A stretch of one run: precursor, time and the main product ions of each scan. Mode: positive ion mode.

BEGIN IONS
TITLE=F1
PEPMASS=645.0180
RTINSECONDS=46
645.011 999
449.549 300
455.029 273
553.013 245
540.000 236
495.845 218
352.882 200
282.940 191
164.985 182
486.864 173
END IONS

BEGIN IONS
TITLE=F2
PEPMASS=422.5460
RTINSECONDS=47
377.020 999
123.986 295
185.033 248
131.003 222
274.936 201
212.913 196
192.967 179
171.019 141
369.915 141
398.387 141
378.012 137
280.965 124
337.208 124
394.995 124
167.023 115
256.225 115
395.967 115
204.972 111
245.934 111
140.070 107
302.140 107
134.995 94
END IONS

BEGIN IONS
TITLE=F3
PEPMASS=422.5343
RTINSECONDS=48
377.015 999
130.998 259
167.021 180
309.889 130
246.920 117
350.970 111
204.976 101
397.051 98
395.051 89
209.056 85
249.933 85
349.018 85
163.004 82
239.082 82
322.948 82
386.027 82
266.928 79
359.954 79
351.971 76
393.975 76
415.971 76
371.959 73
END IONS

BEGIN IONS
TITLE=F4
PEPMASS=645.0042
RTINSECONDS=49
570.906 999
476.985 947
383.794 815
502.876 762
234.982 710
459.321 710
517.370 710
330.752 657
540.035 631
428.316 526
549.351 500
568.328 421
622.033 421
END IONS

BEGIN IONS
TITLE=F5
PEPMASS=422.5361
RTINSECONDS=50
377.020 999
149.011 729
167.022 659
131.004 539
243.937 529
169.013 400
262.750 390
288.267 380
291.931 370
237.981 320
250.046 320
293.101 300
307.996 290
220.972 280
285.951 270
289.980 260
317.987 260
238.967 230
245.929 230
207.983 220
228.202 220
254.999 220
END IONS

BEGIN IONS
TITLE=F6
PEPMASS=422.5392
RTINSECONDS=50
377.022 999
149.008 684
386.022 561
259.033 520
167.024 479
333.953 465
308.907 452
332.943 438
352.949 438
380.044 410
188.009 383
327.824 383
413.963 383
247.934 370
289.996 370
353.949 356
130.999 342
150.018 342
227.200 342
318.902 329
210.920 315
367.940 315
END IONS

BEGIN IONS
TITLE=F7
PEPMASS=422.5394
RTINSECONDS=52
377.018 999
131.005 694
256.247 351
376.782 320
238.985 305
149.006 282
247.923 275
376.726 275
149.126 244
336.223 244
140.053 229
386.017 221
119.002 214
212.911 214
166.976 198
309.946 198
328.210 198
361.671 198
394.982 191
204.947 183
228.914 183
230.966 183
END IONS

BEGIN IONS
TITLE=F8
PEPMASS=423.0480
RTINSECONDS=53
377.017 999
149.012 471
131.002 298
190.961 253
379.033 208
361.054 196
376.291 191
167.021 180
270.922 174
329.959 168
210.923 163
386.025 157
198.899 152
212.919 152
100.995 146
287.948 146
385.005 140
415.984 135
309.954 129
290.879 123
395.964 123
268.928 118
END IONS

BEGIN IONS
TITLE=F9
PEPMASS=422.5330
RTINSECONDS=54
149.013 999
377.013 415
131.003 389
339.012 311
112.992 240
271.061 240
305.024 240
221.013 195
135.112 188
331.937 188
227.987 182
177.989 175
242.926 175
284.980 175
162.060 169
193.999 169
235.759 169
252.997 169
226.979 162
167.028 156
254.972 156
371.943 156
END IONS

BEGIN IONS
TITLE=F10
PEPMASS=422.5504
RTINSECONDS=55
131.001 999
149.016 906
377.015 839
292.961 719
378.017 586
377.201 493
354.941 466
290.906 426
328.001 413
318.990 400
329.010 400
127.148 386
212.924 386
136.001 373
239.922 373
270.008 373
386.019 373
213.989 360
311.936 346
303.163 333
122.992 320
300.888 320
END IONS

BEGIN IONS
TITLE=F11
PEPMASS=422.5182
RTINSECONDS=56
131.000 999
377.014 820
167.023 620
386.032 558
168.979 505
149.013 494
243.945 442
246.923 442
389.035 442
119.001 347
309.960 347
317.933 337
244.949 326
116.983 294
227.207 294
269.967 284
302.866 284
330.000 284
151.011 273
245.942 273
376.733 263
412.023 252
END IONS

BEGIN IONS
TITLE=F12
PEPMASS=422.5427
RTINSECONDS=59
377.013 999
131.002 815
247.929 630
382.172 423
326.928 369
397.027 369
319.149 337
198.950 326
274.910 315
149.005 304
271.913 304
373.967 304
304.962 293
377.223 293
215.094 282
153.001 271
386.000 271
396.944 271
243.911 261
386.028 261
132.994 250
291.938 250
END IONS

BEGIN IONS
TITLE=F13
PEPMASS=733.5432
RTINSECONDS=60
644.011 999
622.023 414
131.002 203
377.018 161
645.007 147
376.860 140
542.844 133
490.360 119
598.037 116
517.358 112
520.914 109
602.031 105
223.037 95
397.014 84
424.522 84
555.962 84
329.969 81
527.796 81
250.930 77
502.821 74
312.847 67
529.837 67
END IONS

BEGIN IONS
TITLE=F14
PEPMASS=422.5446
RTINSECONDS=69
149.014 999
377.016 720
131.008 465
332.708 441
167.026 430
397.029 418
243.938 383
251.927 383
376.448 372
376.741 372
313.941 360
292.000 325
174.919 290
227.930 290
396.974 290
229.925 279
295.995 279
299.964 279
309.904 267
245.946 256
253.926 221
287.948 221
END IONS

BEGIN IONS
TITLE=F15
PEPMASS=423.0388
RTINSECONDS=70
149.011 999
375.882 617
328.920 543
194.965 529
338.934 529
185.948 500
234.878 500
330.937 500
186.963 470
285.953 470
359.205 470
280.967 441
148.953 426
243.167 426
401.818 426
116.051 411
131.005 397
331.964 397
389.883 397
239.135 382
332.918 382
377.021 382
END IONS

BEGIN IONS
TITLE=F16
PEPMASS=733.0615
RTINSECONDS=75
644.005 999
622.027 637
377.016 331
597.224 235
623.025 189
645.035 189
524.586 178
376.767 173
115.042 168
575.353 158
131.001 148
520.562 148
686.230 148
258.796 138
398.863 138
456.854 133
379.897 127
222.997 122
287.017 117
458.740 117
563.029 112
415.967 107
END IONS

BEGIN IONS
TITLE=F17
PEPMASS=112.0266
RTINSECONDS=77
93.021 999
112.029 794
99.020 412
103.022 86
END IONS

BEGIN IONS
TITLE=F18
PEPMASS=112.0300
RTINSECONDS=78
93.021 999
112.029 881
99.020 352
90.016 203
84.015 95
97.008 67
108.026 61
88.022 60
89.031 60
88.004 48
88.952 48
100.992 47
106.026 39
END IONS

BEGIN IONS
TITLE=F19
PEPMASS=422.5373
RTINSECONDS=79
377.011 999
149.012 692
167.025 491
393.971 301
333.404 251
313.204 206
130.999 190
182.959 190
247.929 190
256.933 179
204.974 167
214.926 167
233.895 162
349.189 151
246.930 140
334.171 134
103.940 128
291.936 128
328.088 128
274.933 117
338.008 117
82.981 112
END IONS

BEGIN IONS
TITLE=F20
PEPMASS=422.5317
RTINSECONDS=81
149.013 999
397.036 328
377.019 272
154.945 233
212.952 228
227.055 200
116.985 194
311.942 166
349.963 166
368.947 166
269.945 161
172.963 144
252.991 144
305.964 144
310.156 144
417.981 144
130.997 139
167.020 139
379.419 139
138.985 133
333.965 133
351.907 133
END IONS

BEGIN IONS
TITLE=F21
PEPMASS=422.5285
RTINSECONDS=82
149.010 999
377.017 692
131.000 276
413.969 255
379.018 224
174.953 177
238.958 172
306.948 172
294.987 166
245.937 151
246.921 140
269.997 140
291.935 135
223.049 130
247.826 130
205.968 125
227.203 125
232.922 125
314.014 125
380.313 125
291.086 120
361.037 120
END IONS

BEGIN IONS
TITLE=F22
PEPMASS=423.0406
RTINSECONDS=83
377.022 999
149.013 789
131.001 412
386.042 301
287.954 218
119.009 170
167.022 170
98.108 135
206.977 135
233.888 127
278.868 127
375.216 127
219.093 123
150.017 115
268.951 115
99.034 111
169.022 111
254.047 111
378.025 111
112.984 107
336.175 107
351.158 103
END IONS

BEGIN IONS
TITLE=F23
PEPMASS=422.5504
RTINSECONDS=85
377.011 999
131.004 835
149.015 686
413.944 507
332.970 477
393.967 432
308.988 403
151.013 388
294.939 373
247.992 358
223.057 328
240.151 328
267.938 328
290.923 328
397.929 328
98.974 313
338.144 313
100.998 298
246.032 298
94.067 283
153.006 283
289.948 283
END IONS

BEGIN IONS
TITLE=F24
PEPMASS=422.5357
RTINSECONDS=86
377.017 999
130.999 439
149.009 377
353.079 230
317.727 204
315.946 194
342.828 178
378.020 173
369.886 167
382.921 167
376.425 157
286.936 136
180.919 131
206.976 131
413.988 131
294.979 125
329.991 125
351.002 125
247.934 120
248.984 120
184.967 115
209.032 115
END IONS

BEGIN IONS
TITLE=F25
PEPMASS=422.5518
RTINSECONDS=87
131.001 999
377.013 804
386.018 545
376.461 532
167.020 480
377.066 480
376.961 467
403.017 428
253.914 415
317.065 415
317.996 415
300.959 389
417.968 389
149.016 363
362.362 363
246.981 350
324.080 350
380.030 337
222.980 324
269.907 324
310.023 311
355.186 311
END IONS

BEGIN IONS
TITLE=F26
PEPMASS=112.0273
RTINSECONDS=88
93.021 999
112.029 675
99.021 370
75.011 172
84.015 107
106.021 82
90.017 72
97.022 66
98.943 61
95.008 51
89.002 41
102.026 39
109.019 35
END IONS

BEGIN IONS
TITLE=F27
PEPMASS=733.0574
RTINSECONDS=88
644.009 999
622.025 615
377.016 326
149.010 237
602.030 231
115.035 210
466.284 210
461.262 184
399.293 174
477.994 168
623.038 168
382.730 163
505.322 152
269.941 142
167.019 137
355.128 137
641.000 137
312.932 131
659.743 131
413.961 126
562.569 126
303.324 121
END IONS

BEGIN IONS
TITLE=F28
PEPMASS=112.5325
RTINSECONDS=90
99.020 999
93.021 932
84.016 678
102.026 321
90.949 260
90.011 245
94.015 224
100.891 143
90.054 117
89.968 92
END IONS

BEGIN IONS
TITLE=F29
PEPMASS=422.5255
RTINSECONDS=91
377.030 999
131.000 905
167.024 799
247.937 599
277.975 482
411.491 411
331.954 400
318.011 388
226.977 376
353.939 376
98.976 364
266.998 353
291.028 341
373.967 341
311.958 317
366.913 317
254.930 306
293.360 306
374.963 270
290.977 259
114.966 247
173.028 235
END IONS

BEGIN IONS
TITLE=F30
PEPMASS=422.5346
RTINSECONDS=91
377.018 999
149.014 761
131.003 457
376.454 298
393.978 284
397.030 265
311.945 258
89.062 232
311.011 225
361.009 218
318.944 205
181.940 199
81.069 192
365.097 185
419.326 185
376.733 179
100.990 172
167.022 165
246.990 165
276.023 165
112.993 159
190.893 159
END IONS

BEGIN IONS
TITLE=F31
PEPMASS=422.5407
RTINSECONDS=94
149.012 999
131.003 782
377.017 616
167.023 583
232.042 358
349.960 316
413.983 316
393.973 308
352.035 283
376.074 283
227.930 250
313.955 250
196.984 208
212.914 208
208.990 183
281.010 183
285.948 183
263.945 175
274.042 166
291.923 166
363.833 166
119.001 158
END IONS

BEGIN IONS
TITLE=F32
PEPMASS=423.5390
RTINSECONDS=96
377.019 999
130.999 553
149.013 524
319.007 283
313.862 276
276.984 262
228.926 241
308.995 227
263.910 213
283.984 213
329.999 213
394.958 213
213.959 198
300.948 198
397.963 198
270.939 191
290.923 191
397.029 184
248.921 177
393.960 163
167.021 156
263.947 156
END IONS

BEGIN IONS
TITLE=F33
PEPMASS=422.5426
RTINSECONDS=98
377.015 999
149.011 554
245.936 347
287.947 305
386.027 254
247.931 248
379.028 191
158.004 176
167.022 166
397.027 166
232.923 160
420.218 160
200.003 150
150.016 145
204.975 145
311.953 145
184.942 135
208.967 135
191.027 129
283.029 124
100.995 119
375.217 119
END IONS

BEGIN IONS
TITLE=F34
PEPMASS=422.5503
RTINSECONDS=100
131.002 999
149.014 576
377.017 527
167.021 355
260.867 208
389.176 208
289.946 202
386.025 196
406.035 190
147.011 184
245.078 184
225.934 172
102.970 159
132.009 159
188.011 147
246.983 147
329.244 147
338.924 147
420.237 141
125.986 135
297.862 135
373.952 135
END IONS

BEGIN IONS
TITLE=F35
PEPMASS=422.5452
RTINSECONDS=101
131.001 999
377.023 428
386.025 341
375.221 279
167.022 267
149.022 236
153.094 230
397.047 205
329.931 199
254.908 186
294.013 186
307.988 180
248.918 174
319.064 168
310.960 161
252.995 155
296.858 155
378.703 155
415.972 155
346.911 149
397.950 149
147.119 143
END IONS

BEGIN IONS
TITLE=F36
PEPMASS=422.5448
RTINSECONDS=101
149.013 999
131.001 801
377.010 481
386.021 452
294.014 434
309.222 330
317.980 311
302.257 302
331.950 302
379.014 292
84.978 264
322.957 264
334.366 264
204.973 254
186.962 245
394.979 236
349.969 226
289.946 217
225.927 207
329.234 207
395.957 207
246.008 198
END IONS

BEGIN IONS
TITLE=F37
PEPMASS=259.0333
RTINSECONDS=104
223.048 999
202.997 370
184.990 256
131.000 208
167.023 152
149.009 141
166.975 99
119.001 85
134.012 75
242.133 75
217.933 67
169.018 64
226.012 64
125.127 56
131.999 51
141.092 48
END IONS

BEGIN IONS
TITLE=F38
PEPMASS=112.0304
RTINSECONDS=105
93.021 999
112.028 986
99.019 411
84.015 102
90.015 92
95.018 90
98.004 87
102.025 87
100.023 75
93.051 70
75.009 65
80.012 65
84.108 65
98.976 52
END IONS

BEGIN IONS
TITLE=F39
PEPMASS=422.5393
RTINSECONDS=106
149.010 999
377.019 999
131.006 835
339.927 328
167.024 276
86.978 246
112.992 239
386.021 239
243.932 231
376.875 216
180.973 209
393.972 209
229.919 194
239.944 194
245.931 194
287.950 194
108.987 186
115.035 186
331.951 186
378.003 186
310.955 179
166.792 171
END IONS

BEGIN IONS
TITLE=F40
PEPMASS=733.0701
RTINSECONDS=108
644.013 999
622.032 582
540.009 341
371.971 231
645.012 201
131.000 186
556.751 176
297.055 171
377.001 166
677.996 166
486.938 141
557.858 141
550.768 125
611.869 125
643.943 125
327.960 115
377.028 115
386.016 115
385.185 110
602.020 110
293.121 105
415.979 105
END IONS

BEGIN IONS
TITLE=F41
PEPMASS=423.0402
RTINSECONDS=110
377.022 999
131.003 486
245.936 322
149.010 313
167.022 268
386.019 223
376.915 186
260.136 177
376.720 168
307.992 141
333.020 141
336.884 136
355.182 136
378.014 136
208.883 132
352.406 132
371.962 132
387.685 132
287.113 127
287.946 127
395.963 127
206.967 123
END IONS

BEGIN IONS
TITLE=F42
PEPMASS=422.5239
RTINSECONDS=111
377.016 999
149.016 612
167.022 449
331.962 449
386.022 449
131.003 410
188.960 372
183.952 341
263.719 310
322.157 271
390.122 256
201.009 248
244.921 240
247.938 232
212.913 225
249.907 225
352.028 225
204.963 217
366.781 209
415.961 209
334.998 201
377.284 201
END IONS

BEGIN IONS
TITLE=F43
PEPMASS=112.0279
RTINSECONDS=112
112.028 999
93.021 829
99.021 599
84.015 500
88.950 121
101.013 121
102.025 118
97.023 88
106.026 71
103.008 55
END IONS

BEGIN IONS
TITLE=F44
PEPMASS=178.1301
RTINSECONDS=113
119.050 999
167.023 963
91.056 439
131.000 414
86.974 341
148.995 317
158.963 305
155.976 256
102.969 244
168.023 232
END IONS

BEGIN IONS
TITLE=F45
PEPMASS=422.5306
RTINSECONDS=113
149.012 999
167.025 381
377.023 381
169.016 336
247.932 290
243.913 267
291.951 259
352.779 259
378.010 252
321.966 244
243.939 236
289.937 236
320.972 236
331.949 236
271.929 221
309.977 221
82.981 214
353.947 214
289.991 206
206.941 198
316.931 198
386.020 198
END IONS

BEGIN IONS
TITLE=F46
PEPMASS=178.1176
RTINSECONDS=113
131.001 999
119.049 924
167.023 459
149.010 340
91.059 259
135.938 229
117.926 214
158.965 207
168.028 200
153.975 170
107.010 133
135.090 133
107.086 126
END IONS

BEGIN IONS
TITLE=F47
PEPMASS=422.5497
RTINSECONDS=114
149.011 999
131.003 806
377.019 619
167.022 349
224.054 208
244.932 203
309.952 203
397.028 198
185.033 193
405.466 193
185.950 187
380.153 182
211.933 172
338.917 172
227.914 166
379.321 161
419.796 161
255.903 156
340.410 156
376.458 156
130.974 151
352.922 151
END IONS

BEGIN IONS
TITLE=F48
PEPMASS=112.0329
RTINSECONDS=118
93.020 999
99.021 587
84.016 230
75.011 177
106.028 156
102.026 137
103.026 115
97.022 113
90.952 98
81.010 96
87.006 81
90.014 81
80.013 69
75.048 65
93.910 38
END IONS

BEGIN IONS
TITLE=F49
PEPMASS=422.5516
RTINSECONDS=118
167.024 999
149.013 943
377.021 934
131.000 537
100.992 527
406.017 351
206.974 333
184.960 314
262.943 314
241.006 305
168.950 296
385.728 287
82.979 268
374.885 268
153.001 259
331.227 259
253.111 250
275.112 250
242.960 240
388.017 240
202.081 231
301.950 231
END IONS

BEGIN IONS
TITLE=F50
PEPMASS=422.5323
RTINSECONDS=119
377.016 999
149.008 330
386.025 327
130.998 182
310.912 182
158.934 126
215.942 126
290.937 126
308.877 126
328.004 123
397.036 119
380.363 115
116.988 111
375.214 104
213.101 100
358.281 100
223.046 97
348.913 97
376.791 97
112.993 93
167.022 93
245.941 93
END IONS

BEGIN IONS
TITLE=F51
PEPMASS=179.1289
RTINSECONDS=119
119.049 999
179.126 567
120.054 535
165.991 350
91.053 227
END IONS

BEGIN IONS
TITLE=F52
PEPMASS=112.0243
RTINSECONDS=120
93.021 999
112.027 338
84.015 225
99.020 182
107.012 83
100.021 55
94.025 53
98.008 52
82.066 44
75.009 33
END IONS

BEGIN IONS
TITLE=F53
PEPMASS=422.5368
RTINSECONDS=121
149.010 999
167.021 662
377.011 636
131.005 617
268.987 331
186.964 325
112.990 299
386.018 286
74.978 255
331.955 223
248.977 204
268.004 204
353.958 204
377.774 204
395.809 191
387.025 178
274.934 172
382.216 172
167.937 165
332.938 159
86.973 153
229.924 153
END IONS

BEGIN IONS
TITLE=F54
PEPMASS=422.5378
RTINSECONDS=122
377.017 999
149.011 672
131.000 487
167.021 469
100.994 327
293.804 327
134.995 314
169.012 234
319.870 216
331.957 204
185.038 197
386.011 197
309.961 185
379.018 185
289.934 179
348.852 179
98.975 173
290.911 173
133.006 166
288.894 166
331.015 166
291.918 160
END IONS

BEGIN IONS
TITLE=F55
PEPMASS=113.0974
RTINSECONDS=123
93.020 999
99.021 350
90.948 208
95.085 188
84.015 142
97.021 140
90.016 81
113.098 66
96.077 61
103.027 50
95.018 48
98.857 42
98.940 39
100.940 37
END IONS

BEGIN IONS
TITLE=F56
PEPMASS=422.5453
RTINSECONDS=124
377.018 999
149.013 790
131.002 438
167.023 392
393.974 224
386.024 219
144.005 189
377.245 178
211.963 173
161.976 168
150.956 163
227.924 163
327.952 163
376.374 153
117.093 148
396.182 143
169.016 138
246.925 138
274.933 138
335.855 138
287.952 133
195.010 127
END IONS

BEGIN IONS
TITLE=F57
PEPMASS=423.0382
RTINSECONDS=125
167.024 999
131.001 914
149.014 850
377.013 648
247.931 638
386.019 627
243.940 521
377.762 372
385.162 361
270.816 351
98.971 340
314.209 340
349.009 319
376.429 319
245.936 308
331.944 308
185.033 298
398.221 298
242.140 287
152.981 276
166.907 266
249.934 266
END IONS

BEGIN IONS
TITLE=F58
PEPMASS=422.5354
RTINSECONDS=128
377.018 999
131.003 864
149.013 541
167.023 503
388.021 376
381.304 353
397.026 308
333.023 263
229.019 255
324.915 248
86.973 240
193.984 240
376.448 240
382.940 233
241.059 225
378.462 225
384.182 218
313.946 195
212.911 188
232.869 188
269.932 188
287.948 188
END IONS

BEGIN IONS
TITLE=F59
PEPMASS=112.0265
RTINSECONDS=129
93.021 999
112.028 591
99.021 558
84.016 467
90.016 211
88.954 107
106.026 81
93.053 69
102.026 59
94.018 43
107.012 43
75.050 41
82.981 41
END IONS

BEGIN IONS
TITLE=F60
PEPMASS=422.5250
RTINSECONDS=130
149.012 999
377.019 838
131.001 677
167.022 483
329.963 467
119.001 338
377.693 322
245.910 298
377.287 274
267.165 250
237.161 242
254.922 242
354.943 234
376.459 226
393.737 218
394.983 218
131.954 210
269.939 210
385.462 210
251.002 201
397.028 201
275.937 193
END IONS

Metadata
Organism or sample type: Homo sapiens
Acquired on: maXis
Study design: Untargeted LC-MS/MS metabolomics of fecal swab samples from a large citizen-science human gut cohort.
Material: feces
Extract: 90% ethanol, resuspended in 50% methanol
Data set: AmericanGut3K dataset
